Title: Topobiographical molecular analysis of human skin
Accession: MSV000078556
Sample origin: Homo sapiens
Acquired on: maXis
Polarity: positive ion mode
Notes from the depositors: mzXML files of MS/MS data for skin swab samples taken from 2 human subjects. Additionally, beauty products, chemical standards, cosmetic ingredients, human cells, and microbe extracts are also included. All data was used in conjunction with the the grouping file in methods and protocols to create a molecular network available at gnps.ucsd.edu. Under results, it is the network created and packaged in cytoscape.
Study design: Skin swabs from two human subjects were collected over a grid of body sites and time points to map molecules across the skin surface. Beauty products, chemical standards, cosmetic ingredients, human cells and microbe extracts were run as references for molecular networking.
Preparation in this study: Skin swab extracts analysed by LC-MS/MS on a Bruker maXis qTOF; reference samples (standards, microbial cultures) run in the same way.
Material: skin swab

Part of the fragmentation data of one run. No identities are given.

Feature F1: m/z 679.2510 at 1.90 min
599.2018 4%; 592.1368 4%; 502.9675 4%; 491.6575 4%; 416.0963 4%; 387.1235 5%; 367.1491 7%; 366.1385 26%
365.1347 100%; 359.1244 4%; 338.1065 11%; 337.1049 60%; 320.9991 5%; 310.0343 4%; 261.0374 4%; 227.0341 5%
220.9966 5%; 211.0244 5%; 153.0206 4%; 149.0575 4%; 139.0359 5%; 105.0443 5%

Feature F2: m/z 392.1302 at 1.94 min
365.1514 8%; 356.1955 7%; 304.0915 15%; 303.0860 100%; 291.0982 7%; 257.0791 7%; 253.0466 8%; 250.0668 7%
233.0831 6%; 222.0607 7%; 212.0220 8%; 200.0883 7%; 195.1165 11%; 166.0534 6%; 161.0094 6%; 155.0662 6%
149.0284 6%; 147.0395 12%; 141.0890 6%; 137.0564 7%; 123.0438 10%; 117.0015 7%

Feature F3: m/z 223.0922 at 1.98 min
223.0957 100%; 221.0746 14%; 207.0984 11%; 205.0836 14%; 183.0964 8%; 169.1030 12%; 163.0753 11%; 163.0286 9%
161.1000 10%; 161.0596 8%; 151.0739 14%; 147.0447 8%; 145.0601 9%; 144.0537 8%; 143.0483 9%; 138.0635 9%
138.0448 8%; 135.0919 10%; 123.0804 8%; 121.0987 9%; 117.0641 8%; 108.0898 8%

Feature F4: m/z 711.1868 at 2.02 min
711.1902 41%; 580.1547 30%; 579.1505 76%; 427.0997 52%; 424.1358 16%; 423.1277 33%; 422.1159 29%; 421.1147 29%
367.1426 19%; 366.1350 74%; 365.1341 47%; 295.0591 17%; 292.0858 24%; 291.0860 100%; 290.0743 25%; 289.0690 99%
271.0588 18%; 247.0580 45%; 163.0396 41%; 139.0390 44%; 127.0377 37%; 123.0442 23%

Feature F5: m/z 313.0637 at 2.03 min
311.2643 6%; 311.1436 12%; 294.1369 6%; 277.1830 6%; 264.0591 7%; 245.0960 6%; 227.9337 6%; 209.0794 6%
183.0993 7%; 182.0543 6%; 179.0637 6%; 175.0150 6%; 159.0777 6%; 151.0790 6%; 151.0350 6%; 150.0636 7%
149.0598 100%; 149.0284 6%; 147.1172 7%; 145.0267 6%; 143.1010 5%; 105.0313 20%

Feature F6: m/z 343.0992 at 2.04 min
327.0863 6%; 325.1911 6%; 325.0902 26%; 272.1157 6%; 265.0422 4%; 264.0688 4%; 250.1234 5%; 234.0616 4%
200.0995 5%; 193.0482 12%; 182.0499 9%; 181.0486 58%; 164.0762 17%; 163.0742 100%; 141.1126 5%; 140.0459 10%
138.0275 4%; 129.0469 4%; 125.0225 8%; 123.0441 5%; 109.0657 5%; 105.0329 46%

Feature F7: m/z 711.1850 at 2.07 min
711.1900 40%; 580.1522 27%; 579.1486 90%; 428.1020 28%; 427.0994 66%; 423.1277 23%; 409.0930 56%; 366.1412 31%
365.1341 53%; 291.0830 78%; 289.0707 100%; 287.0542 34%; 271.0587 39%; 257.0450 28%; 247.0591 55%; 229.0433 24%
191.0311 22%; 151.0420 22%; 139.0390 34%; 135.0441 31%; 127.0386 62%; 123.0423 42%

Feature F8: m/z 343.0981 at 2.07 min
341.1656 8%; 327.0839 8%; 317.0986 8%; 276.2439 5%; 242.0845 6%; 237.0979 5%; 199.0660 6%; 194.0641 6%
193.0496 45%; 181.0465 9%; 169.0490 13%; 167.0721 6%; 165.0532 12%; 164.0773 17%; 163.0746 100%; 147.0428 6%
123.0453 15%; 119.0495 6%; 106.0338 6%; 105.0667 7%; 105.0329 35%; 97.0224 6%

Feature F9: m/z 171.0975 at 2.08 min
171.0988 100%; 169.0829 6%; 169.0485 45%; 161.0423 3%; 157.0457 3%; 156.1395 3%; 155.0666 3%; 151.0405 5%
142.0563 5%; 141.0534 42%; 139.0380 3%; 136.0495 3%; 127.1111 4%; 127.0353 3%; 126.0305 10%; 125.0589 16%
113.0589 4%; 111.0426 5%; 111.0070 11%; 109.0635 5%; 109.0276 10%; 103.0408 3%

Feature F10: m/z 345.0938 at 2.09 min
345.0934 16%; 327.0881 14%; 317.1037 7%; 309.0742 6%; 299.0883 5%; 223.0586 7%; 221.0440 7%; 218.0892 6%
194.0522 11%; 193.0480 34%; 185.0712 5%; 177.0523 12%; 171.1005 11%; 165.0536 7%; 164.0767 9%; 163.0756 100%
163.0353 8%; 135.0429 9%; 125.0559 6%; 123.0453 10%; 107.0440 5%; 105.0328 25%

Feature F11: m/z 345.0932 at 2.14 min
345.0930 10%; 343.1089 8%; 327.0826 8%; 269.1261 5%; 245.0803 7%; 211.1022 5%; 205.0569 6%; 195.0262 5%
193.0508 18%; 185.0883 8%; 181.0486 8%; 171.0932 7%; 165.0839 5%; 165.0563 7%; 164.0781 6%; 163.0752 100%
163.0452 6%; 133.0891 5%; 123.0452 7%; 110.1041 5%; 106.0360 8%; 105.0317 39%

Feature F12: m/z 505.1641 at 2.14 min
505.1673 100%; 462.0475 8%; 448.1197 9%; 344.0975 8%; 341.0763 7%; 321.0132 8%; 317.0148 7%; 309.1281 8%
303.1173 8%; 297.1244 8%; 284.1640 7%; 229.0485 9%; 225.1118 12%; 203.0774 7%; 195.1053 7%; 189.0436 9%
183.1099 11%; 183.0723 8%; 178.0712 10%; 168.0396 8%; 165.0531 7%; 137.0600 18%

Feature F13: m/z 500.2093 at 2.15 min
337.1021 7%; 303.1222 31%; 301.1165 6%; 286.1347 5%; 277.0935 5%; 274.1065 6%; 253.0844 5%; 247.9865 6%
245.0616 6%; 241.0876 5%; 235.0601 5%; 203.1369 6%; 189.9989 5%; 183.0642 8%; 153.0697 6%; 149.1109 6%
138.0642 13%; 137.0592 100%; 124.9935 6%; 122.0351 10%; 120.0511 6%; 98.9750 6%

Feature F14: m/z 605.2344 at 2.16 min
515.4888 5%; 437.0945 5%; 365.1336 22%; 323.1863 5%; 316.1216 5%; 315.1238 7%; 302.1041 6%; 301.1041 5%
288.1157 5%; 261.1065 7%; 260.0649 5%; 257.0963 8%; 228.1497 5%; 220.9935 5%; 209.0772 6%; 177.0549 5%
164.0763 6%; 163.0708 19%; 138.0613 14%; 137.0592 100%; 122.0354 6%; 103.0568 5%

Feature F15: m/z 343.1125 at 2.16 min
343.1134 12%; 333.6925 5%; 327.0822 6%; 199.0574 5%; 192.0763 5%; 185.0808 11%; 181.0484 22%; 177.0539 9%
171.9955 4%; 171.0986 11%; 164.0774 15%; 163.0746 100%; 163.0414 7%; 157.1228 4%; 154.0621 9%; 153.0540 7%
139.0417 4%; 134.0564 4%; 125.0580 4%; 105.0332 43%; 97.0266 5%; 95.0119 4%

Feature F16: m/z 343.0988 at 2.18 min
343.1005 13%; 341.1863 9%; 325.0903 12%; 325.0546 8%; 277.0703 8%; 268.0817 8%; 263.0938 8%; 233.1558 8%
223.1385 8%; 201.1272 8%; 193.1717 8%; 186.0812 13%; 185.0773 20%; 184.0689 10%; 181.0494 28%; 170.0221 8%
164.0795 30%; 163.0748 100%; 161.0976 8%; 140.0436 10%; 125.0598 12%; 105.0333 87%

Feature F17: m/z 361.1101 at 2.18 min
359.1604 6%; 343.1010 9%; 325.0880 7%; 258.9855 6%; 208.0941 16%; 199.0612 13%; 185.0807 13%; 181.0489 77%
167.0694 6%; 165.0812 9%; 164.0775 23%; 163.0742 100%; 154.0642 9%; 153.0526 8%; 140.0494 11%; 138.0298 9%
131.0692 9%; 130.0969 6%; 119.0511 6%; 108.0217 6%; 106.0376 8%; 105.0319 27%

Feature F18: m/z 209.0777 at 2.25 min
209.0780 100%; 195.0593 16%; 194.0567 38%; 191.0719 6%; 182.0861 6%; 181.0858 19%; 181.0497 6%; 179.0685 6%
179.0319 11%; 178.0619 13%; 166.0597 6%; 165.0526 6%; 162.0251 6%; 153.0501 6%; 151.1107 6%; 149.0906 10%
149.0574 11%; 135.0447 6%; 131.0511 7%; 123.0456 6%; 108.0225 9%; 105.0300 9%

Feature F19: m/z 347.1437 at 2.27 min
312.1306 11%; 311.1277 21%; 293.1158 30%; 275.1068 20%; 269.1151 18%; 258.0945 11%; 253.0822 20%; 251.1071 15%
225.0893 21%; 218.0744 13%; 212.0769 20%; 211.0735 83%; 190.0775 10%; 185.0800 100%; 183.0800 14%; 181.0609 13%
168.0560 11%; 165.0673 16%; 153.0525 11%; 129.0672 11%; 125.0590 17%; 110.0349 10%

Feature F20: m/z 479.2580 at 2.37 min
460.2500 8%; 361.9857 9%; 349.1239 8%; 342.0904 8%; 321.1255 9%; 298.0847 9%; 281.0990 11%; 268.0769 16%
267.1182 12%; 265.1432 14%; 261.0972 9%; 252.1270 18%; 251.1248 100%; 241.1415 9%; 205.0854 8%; 203.0717 8%
182.0300 9%; 179.0701 8%; 171.0424 8%; 160.0571 8%; 149.0612 12%; 95.0506 9%

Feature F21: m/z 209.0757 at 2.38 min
209.0774 100%; 207.0973 16%; 207.0663 9%; 206.0888 9%; 199.0938 10%; 190.0783 9%; 185.0331 10%; 181.0897 9%
179.0621 9%; 177.0459 10%; 166.0610 10%; 165.0735 10%; 164.0610 10%; 153.0909 10%; 151.1100 10%; 149.0987 11%
149.0560 15%; 137.0935 9%; 123.0780 9%; 121.0640 17%; 109.0693 10%; 86.8949 10%

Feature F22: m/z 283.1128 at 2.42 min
283.1138 100%; 281.1347 23%; 281.1000 6%; 267.1145 7%; 266.0206 4%; 265.1412 9%; 245.0774 4%; 231.0691 6%
223.0894 5%; 211.0984 7%; 209.1138 9%; 205.1796 5%; 202.0193 4%; 187.0699 4%; 181.0831 4%; 179.1049 5%
171.0712 4%; 165.0901 7%; 163.1457 4%; 116.1065 4%; 97.0694 5%; 95.0837 5%

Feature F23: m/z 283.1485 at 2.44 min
283.1501 100%; 281.1340 18%; 281.0919 8%; 266.1495 7%; 265.1411 11%; 265.1032 4%; 237.1540 4%; 231.0540 4%
215.1980 4%; 211.0949 6%; 209.1139 7%; 207.1071 4%; 193.0891 4%; 193.0476 4%; 168.0758 4%; 165.0889 5%
163.1087 4%; 155.0700 4%; 123.0784 8%; 121.1004 4%; 108.0796 4%; 80.0486 4%

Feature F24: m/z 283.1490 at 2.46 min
283.1505 100%; 281.1338 14%; 265.1407 20%; 265.1103 4%; 251.0801 3%; 247.1359 5%; 240.0180 3%; 216.0533 3%
212.0827 3%; 211.0917 3%; 211.0590 3%; 210.1156 3%; 193.0844 5%; 171.0835 3%; 170.9879 3%; 167.1003 3%
163.0770 4%; 140.9827 3%; 137.0590 2%; 121.0640 4%; 100.0735 3%; 95.0468 3%

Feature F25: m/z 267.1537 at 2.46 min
267.1568 71%; 265.1428 100%; 251.1287 12%; 249.1105 60%; 247.1264 15%; 207.0965 14%; 196.0899 11%; 194.0866 14%
193.0855 40%; 187.1090 34%; 175.0748 14%; 159.1157 24%; 155.0810 14%; 145.0969 13%; 142.0785 13%; 133.0655 13%
131.0878 15%; 128.0606 18%; 119.0848 12%; 115.0541 14%; 111.0447 12%; 105.0675 12%

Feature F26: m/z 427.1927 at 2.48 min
425.2097 18%; 425.1600 9%; 419.1797 8%; 410.1878 12%; 345.1122 8%; 266.1420 33%; 265.1421 100%; 265.0256 8%
218.0917 8%; 217.0185 8%; 199.1118 8%; 193.0851 8%; 185.0709 9%; 184.0717 45%; 179.0692 9%; 159.1156 8%
155.1056 9%; 153.0450 8%; 132.1023 8%; 125.0135 8%; 123.0495 9%; 119.0858 13%

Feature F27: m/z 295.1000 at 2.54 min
293.1354 31%; 279.0664 25%; 276.1414 27%; 269.1166 27%; 237.1468 27%; 223.0569 24%; 215.1105 40%; 203.0634 24%
187.1134 24%; 187.0726 24%; 184.0529 24%; 181.1193 25%; 181.0840 35%; 167.1800 24%; 165.0877 25%; 155.1108 34%
147.0763 25%; 137.0564 30%; 135.0436 27%; 133.0495 46%; 115.0393 100%; 105.0688 24%

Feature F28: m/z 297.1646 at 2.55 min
297.1653 100%; 295.1486 9%; 295.1226 6%; 281.1291 6%; 281.0876 8%; 279.1571 5%; 264.1266 6%; 263.1309 10%
257.2477 8%; 245.1176 7%; 239.2313 5%; 209.1187 5%; 203.0701 10%; 191.1029 9%; 183.1073 5%; 181.0837 6%
173.0976 6%; 149.0597 8%; 142.0730 5%; 135.0443 11%; 133.0464 5%; 131.0494 7%

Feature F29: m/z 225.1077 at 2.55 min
225.1081 100%; 209.1542 11%; 209.1161 9%; 207.1388 13%; 189.0902 10%; 181.0874 6%; 178.0895 8%; 167.0720 7%
165.1256 6%; 165.0880 6%; 164.0700 10%; 164.0407 6%; 159.1154 7%; 154.0923 6%; 149.0608 10%; 147.1124 8%
139.0724 6%; 130.9760 8%; 123.0789 10%; 123.0496 6%; 99.0479 7%; 97.0282 6%

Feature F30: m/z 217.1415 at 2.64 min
217.1417 100%; 215.1259 10%; 199.0928 10%; 185.1156 21%; 183.1032 16%; 177.0591 7%; 175.0595 8%; 167.1034 11%
163.0425 9%; 144.0562 7%; 143.1050 11%; 141.0723 7%; 140.0618 7%; 135.0534 8%; 133.0156 8%; 131.1073 13%
126.0983 10%; 125.0951 22%; 114.0969 7%; 113.0956 17%; 107.0832 11%; 97.0999 10%

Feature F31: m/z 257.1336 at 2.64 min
257.1357 100%; 255.1174 10%; 237.0761 9%; 225.1017 5%; 221.1481 8%; 219.0991 7%; 211.1320 6%; 205.0908 5%
203.1057 6%; 199.0894 10%; 181.1174 7%; 167.1063 6%; 163.0766 10%; 159.0740 11%; 149.0963 7%; 140.0776 7%
139.1121 6%; 127.1108 7%; 127.0916 5%; 127.0714 8%; 111.0791 16%; 99.0408 12%

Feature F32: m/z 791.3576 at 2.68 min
557.1729 9%; 549.1602 16%; 477.2303 9%; 317.1683 10%; 316.1621 22%; 315.1567 100%; 313.1464 8%; 311.1133 9%
298.1524 27%; 297.1499 63%; 280.1408 16%; 279.1365 86%; 241.0824 10%; 238.0898 11%; 237.0899 14%; 225.0890 35%
212.0788 11%; 211.0729 42%; 199.0738 16%; 181.0499 11%; 147.0786 8%; 105.0320 8%

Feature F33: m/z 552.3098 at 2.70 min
552.3136 100%; 550.1573 25%; 549.1527 23%; 376.1360 10%; 365.1303 19%; 365.0650 11%; 343.1009 23%; 337.1068 12%
325.0870 16%; 309.1580 14%; 307.1572 12%; 295.1506 17%; 284.8280 11%; 279.1159 13%; 267.1567 15%; 221.0940 10%
199.0602 17%; 182.0521 10%; 181.0491 71%; 156.0741 12%; 147.0472 16%; 110.0696 15%

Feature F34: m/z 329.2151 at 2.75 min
329.2163 100%; 312.1895 7%; 311.2034 3%; 295.1279 6%; 293.1777 3%; 293.1145 4%; 265.1240 4%; 238.0919 4%
237.0918 5%; 211.0744 6%; 209.1184 3%; 203.0773 3%; 202.0770 4%; 175.1199 6%; 165.9995 3%; 158.0882 4%
155.1038 3%; 153.0676 4%; 152.0604 3%; 149.0581 15%; 137.0575 3%; 105.0308 7%

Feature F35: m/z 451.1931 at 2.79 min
422.1888 17%; 421.1859 68%; 359.1513 18%; 349.1536 15%; 348.1530 30%; 347.1474 100%; 329.1342 44%; 284.0934 13%
279.0955 14%; 252.1267 12%; 237.0454 12%; 193.0871 13%; 181.0848 13%; 181.0495 13%; 175.0759 15%; 167.0679 25%
161.0658 12%; 155.0676 22%; 153.0522 13%; 147.0791 14%; 147.0417 14%; 123.0444 14%

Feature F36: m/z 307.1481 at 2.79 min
307.1488 100%; 305.1373 7%; 291.1463 8%; 289.1450 7%; 265.1389 7%; 264.1718 5%; 257.3051 6%; 248.0740 5%
247.0917 5%; 221.1588 5%; 197.0148 5%; 175.1447 5%; 173.9878 5%; 169.0667 5%; 143.1008 9%; 131.0828 6%
125.0942 7%; 123.0032 5%; 121.0617 5%; 110.0707 5%; 99.0478 6%; 94.0604 7%

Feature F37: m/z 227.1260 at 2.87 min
225.1128 25%; 209.1513 100%; 203.0632 17%; 191.1434 31%; 191.1021 16%; 173.1323 37%; 169.1202 19%; 165.1255 18%
152.1128 26%; 151.1108 58%; 151.0722 18%; 149.1288 20%; 149.0968 20%; 149.0557 18%; 139.1108 21%; 135.0801 22%
133.1009 34%; 127.1108 39%; 123.1143 16%; 123.0776 31%; 109.1012 62%; 95.0829 18%

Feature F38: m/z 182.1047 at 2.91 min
182.1052 31%; 180.1578 1%; 175.0634 1%; 165.1376 2%; 164.1353 11%; 163.1320 100%; 154.0749 6%; 145.1215 1%
108.0739 1%; 107.0702 10%

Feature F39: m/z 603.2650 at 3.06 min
433.1729 3%; 417.1639 3%; 416.1658 15%; 415.1627 100%; 365.1308 2%; 307.1449 2%; 264.0804 2%; 263.0791 16%
246.0708 4%; 245.0691 32%; 235.0939 2%; 228.0602 4%; 227.0583 26%; 217.0821 3%; 210.0498 2%; 209.0747 2%
209.0481 11%; 191.0372 3%; 189.0401 2%; 171.0325 1%; 163.0744 2%; 153.0184 2%

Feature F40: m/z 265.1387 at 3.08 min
265.1395 91%; 263.1211 10%; 249.1476 44%; 249.1082 16%; 247.0978 12%; 235.0909 13%; 231.1351 14%; 217.0839 27%
210.1177 15%; 209.1144 100%; 207.1380 18%; 205.0857 55%; 191.1045 15%; 190.0607 24%; 189.1271 12%; 173.0587 62%
147.0460 10%; 145.0630 29%; 117.0671 13%; 115.0529 28%; 109.0998 13%; 99.0418 11%

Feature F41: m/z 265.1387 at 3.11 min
265.1407 100%; 263.1230 12%; 249.1454 15%; 231.1400 5%; 230.1437 3%; 229.1451 3%; 210.1166 3%; 209.1176 28%
207.1343 8%; 205.0887 5%; 201.0032 4%; 191.1046 6%; 190.0537 3%; 173.1116 3%; 171.1150 3%; 167.1065 5%
163.1074 3%; 149.0964 7%; 145.0626 3%; 129.0717 4%; 123.0789 3%; 121.1012 3%

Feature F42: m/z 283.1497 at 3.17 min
283.1516 100%; 281.1713 21%; 281.1360 11%; 279.0493 12%; 269.1402 13%; 264.2623 9%; 253.0826 35%; 251.1250 14%
247.1304 14%; 245.1174 10%; 203.1008 14%; 171.1073 9%; 167.0491 9%; 165.0912 12%; 165.0695 12%; 153.0699 17%
151.1114 12%; 147.1194 14%; 122.9877 9%; 111.0804 12%; 107.0515 11%; 99.0450 10%

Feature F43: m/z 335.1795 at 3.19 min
335.1813 100%; 333.1664 10%; 331.1117 4%; 317.1901 5%; 317.1565 4%; 301.1269 4%; 269.1098 4%; 265.1779 4%
240.0918 4%; 217.1270 4%; 191.1406 4%; 189.1284 4%; 188.0581 5%; 187.1133 4%; 165.0914 4%; 159.0727 4%
156.0481 4%; 150.0623 12%; 149.1303 5%; 149.0570 6%; 128.0685 4%; 106.0348 4%

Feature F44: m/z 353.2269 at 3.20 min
353.2279 100%; 351.2135 19%; 351.1773 30%; 336.2212 7%; 335.2161 6%; 319.0925 4%; 295.1481 7%; 288.1189 4%
282.1132 5%; 278.0904 4%; 273.1480 4%; 225.1088 4%; 218.0478 5%; 215.1353 4%; 199.1470 4%; 192.0679 5%
170.9982 4%; 170.1102 5%; 155.0017 4%; 111.0784 5%; 105.0707 4%; 91.0522 4%

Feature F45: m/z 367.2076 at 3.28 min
367.2064 84%; 365.1916 43%; 365.1351 100%; 351.2132 6%; 349.1729 6%; 348.1730 5%; 331.1900 5%; 309.1680 7%
291.1493 5%; 290.6856 5%; 268.1741 6%; 266.1529 5%; 265.1322 6%; 251.1615 7%; 251.1223 9%; 233.1190 5%
195.0976 26%; 185.0935 5%; 151.0347 5%; 137.0584 8%; 109.0668 8%; 109.0301 5%

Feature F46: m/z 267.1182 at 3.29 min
267.1194 100%; 265.1422 31%; 249.1500 13%; 245.0453 9%; 235.1116 9%; 234.1554 12%; 211.0643 12%; 193.0786 10%
189.1252 25%; 185.9915 9%; 185.1340 9%; 180.1143 9%; 173.0589 11%; 171.1150 9%; 164.1193 8%; 152.0741 8%
136.0733 13%; 123.1156 10%; 111.0783 8%; 111.0448 10%; 107.0875 10%; 78.9635 8%

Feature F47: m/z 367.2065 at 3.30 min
367.2076 100%; 365.1890 20%; 365.1351 95%; 349.1992 9%; 315.1905 6%; 309.1646 19%; 293.1301 4%; 291.1553 5%
275.1572 4%; 267.1561 6%; 265.1425 7%; 259.1355 4%; 252.1259 12%; 251.1234 47%; 195.0960 9%; 193.1195 4%
187.0789 6%; 183.0957 4%; 167.0703 5%; 155.1080 5%; 153.0875 4%; 129.0737 4%

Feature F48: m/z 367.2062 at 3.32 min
367.2075 100%; 365.1902 32%; 365.1342 70%; 350.2057 7%; 349.2015 6%; 347.1854 5%; 335.1782 4%; 331.1924 7%
310.1648 6%; 309.1644 25%; 286.1408 4%; 251.1245 57%; 244.0993 6%; 232.1429 4%; 229.1207 6%; 223.1323 5%
219.0706 4%; 195.1001 8%; 183.0983 6%; 167.1010 6%; 165.0908 7%; 109.0656 6%

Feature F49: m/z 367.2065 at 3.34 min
367.2075 100%; 365.1909 20%; 365.1363 88%; 349.1957 9%; 313.1803 5%; 310.1690 8%; 309.1665 30%; 307.1528 4%
293.1384 5%; 291.1559 8%; 265.1424 6%; 251.1251 55%; 240.0733 4%; 215.0986 4%; 205.1252 4%; 200.1021 4%
189.1557 4%; 183.1007 7%; 165.1195 4%; 139.1075 4%; 109.0656 7%; 95.0851 4%

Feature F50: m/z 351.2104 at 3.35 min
351.2138 100%; 349.1968 20%; 349.1614 16%; 343.6993 5%; 333.2052 8%; 317.1785 5%; 293.1763 5%; 293.1371 5%
292.1556 4%; 251.1597 6%; 249.1055 4%; 239.1574 4%; 235.0974 10%; 231.1051 5%; 195.1115 4%; 167.0325 4%
151.0659 4%; 150.0543 4%; 142.0753 4%; 129.0717 4%; 123.0786 5%; 118.0403 4%

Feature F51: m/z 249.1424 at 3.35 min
249.1449 100%; 247.1289 26%; 247.0945 9%; 228.0566 11%; 226.1019 9%; 217.0823 8%; 217.0421 9%; 203.1397 8%
203.1029 9%; 199.0779 9%; 190.1195 7%; 183.9988 9%; 176.0870 9%; 175.1490 8%; 173.1315 8%; 165.0914 9%
161.0951 7%; 160.9866 8%; 155.0958 8%; 134.0932 8%; 128.0640 8%; 103.0568 8%

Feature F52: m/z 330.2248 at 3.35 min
307.1458 10%; 295.1891 13%; 295.1537 10%; 293.2091 13%; 279.1961 9%; 277.1778 38%; 214.1126 10%; 213.1127 11%
202.0842 12%; 195.0968 17%; 177.0570 14%; 167.1442 14%; 151.0716 9%; 150.0619 13%; 149.0587 100%; 145.0626 9%
137.0586 10%; 128.0589 10%; 125.0567 14%; 111.0784 10%; 105.0700 18%; 105.0341 30%

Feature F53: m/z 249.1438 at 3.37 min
249.1451 100%; 247.1326 11%; 232.1325 7%; 231.1397 10%; 231.0902 7%; 229.0411 9%; 228.0447 10%; 221.1562 7%
216.0270 10%; 203.1512 6%; 193.0807 7%; 191.1003 7%; 167.8954 6%; 159.0878 9%; 157.0656 6%; 132.0819 8%
128.0820 7%; 119.0838 6%; 113.0949 6%; 107.0852 7%; 105.0324 7%; 98.0335 7%

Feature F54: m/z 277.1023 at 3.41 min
277.1041 100%; 275.1569 7%; 265.1682 7%; 243.1977 7%; 241.1280 7%; 236.0701 6%; 235.1363 6%; 223.1701 7%
217.1592 6%; 213.1872 6%; 193.0705 7%; 185.0439 6%; 183.0750 6%; 169.0859 6%; 168.0963 7%; 165.1282 6%
149.0246 15%; 135.1104 9%; 125.0936 6%; 119.0793 6%; 115.0526 7%; 105.0306 6%

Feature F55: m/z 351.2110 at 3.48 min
351.2126 100%; 349.1998 19%; 349.1609 10%; 333.2045 6%; 331.1897 4%; 317.1849 3%; 315.1866 3%; 307.1320 3%
295.1618 3%; 293.1746 4%; 236.1505 3%; 225.1088 5%; 183.1315 3%; 183.0985 5%; 181.1309 8%; 171.0614 6%
161.0699 3%; 155.0328 4%; 154.1180 6%; 151.0984 3%; 139.0349 4%; 107.0863 4%

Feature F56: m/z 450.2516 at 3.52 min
450.2515 100%; 448.2396 54%; 435.2706 58%; 434.2541 75%; 417.2513 57%; 414.2123 83%; 413.2893 95%; 373.2056 78%
363.1364 54%; 353.2295 55%; 351.2125 69%; 335.1778 58%; 249.1396 48%; 249.0786 54%; 243.1791 52%; 229.0708 46%
228.1256 74%; 225.1117 52%; 221.1560 68%; 155.1022 54%; 143.1080 54%; 95.0874 63%

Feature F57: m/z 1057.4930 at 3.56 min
625.2868 15%; 465.2366 13%; 463.2328 48%; 457.1521 16%; 433.2154 22%; 379.1907 13%; 367.1797 13%; 349.1817 14%
344.1892 15%; 331.1076 12%; 325.1118 14%; 307.1667 26%; 301.1769 40%; 295.1012 20%; 284.1705 27%; 283.1681 100%
281.1493 31%; 189.1254 21%; 174.0979 14%; 149.0985 14%; 133.0482 19%; 107.0484 62%

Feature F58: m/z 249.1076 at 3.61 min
249.1093 100%; 247.2135 4%; 242.0950 3%; 234.1903 4%; 233.1161 4%; 230.1629 4%; 220.0780 4%; 212.1374 4%
195.1301 3%; 191.1025 4%; 190.1329 4%; 183.0802 4%; 165.0861 3%; 159.1226 3%; 157.0653 4%; 145.0672 4%
140.0398 4%; 138.0518 4%; 135.0803 3%; 133.0660 5%; 124.0461 3%; 107.0999 3%

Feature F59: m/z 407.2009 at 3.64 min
407.2022 100%; 405.2245 11%; 405.1860 21%; 373.2047 10%; 371.1566 8%; 369.0778 6%; 363.2139 6%; 317.1239 6%
315.1443 8%; 251.1247 17%; 249.1458 6%; 227.1228 6%; 219.1320 6%; 213.0881 6%; 198.1492 9%; 179.0298 6%
155.0633 7%; 151.1201 7%; 149.1008 7%; 137.0956 6%; 120.0922 7%; 109.0218 6%

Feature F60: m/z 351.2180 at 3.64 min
351.2139 100%; 349.1978 88%; 349.1637 48%; 335.1752 14%; 315.1867 16%; 305.1311 10%; 297.1880 14%; 279.1837 10%
267.1546 11%; 253.0965 11%; 251.0606 11%; 249.1207 10%; 233.1523 12%; 225.1382 13%; 215.1441 16%; 212.1314 10%
211.1287 27%; 181.1402 10%; 173.0997 10%; 165.1259 16%; 151.1153 15%; 151.0933 13%

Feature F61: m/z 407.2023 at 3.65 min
407.2015 100%; 405.2149 22%; 405.2013 25%; 405.1913 19%; 373.2307 9%; 373.1848 21%; 371.1912 10%; 365.1278 15%
354.0517 10%; 286.1209 11%; 275.1604 11%; 257.0450 9%; 253.1416 9%; 251.1240 19%; 247.1258 10%; 227.1259 16%
200.0794 9%; 184.0714 9%; 173.1391 10%; 158.0660 10%; 136.0826 10%; 129.0737 9%

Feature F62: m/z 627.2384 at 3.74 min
625.3420 9%; 438.2413 7%; 418.1585 11%; 417.1513 24%; 385.1249 11%; 351.2074 10%; 337.1010 7%; 263.0901 22%
235.0939 10%; 220.1249 7%; 217.0866 7%; 210.0871 17%; 209.0803 100%; 191.0673 18%; 181.0470 17%; 177.0528 14%
169.0820 8%; 167.0689 20%; 163.0754 7%; 149.0584 26%; 131.0439 7%; 121.0628 13%

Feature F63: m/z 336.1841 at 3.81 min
336.1837 100%; 334.2062 18%; 334.1766 25%; 319.1670 15%; 293.1656 14%; 277.1454 18%; 276.9114 14%; 251.0547 14%
211.1079 14%; 210.0347 15%; 209.1516 14%; 207.1375 17%; 197.0930 14%; 195.0968 13%; 189.1271 13%; 181.0508 14%
178.0844 14%; 175.1174 13%; 173.1314 17%; 150.0688 14%; 149.0792 14%; 121.0989 13%
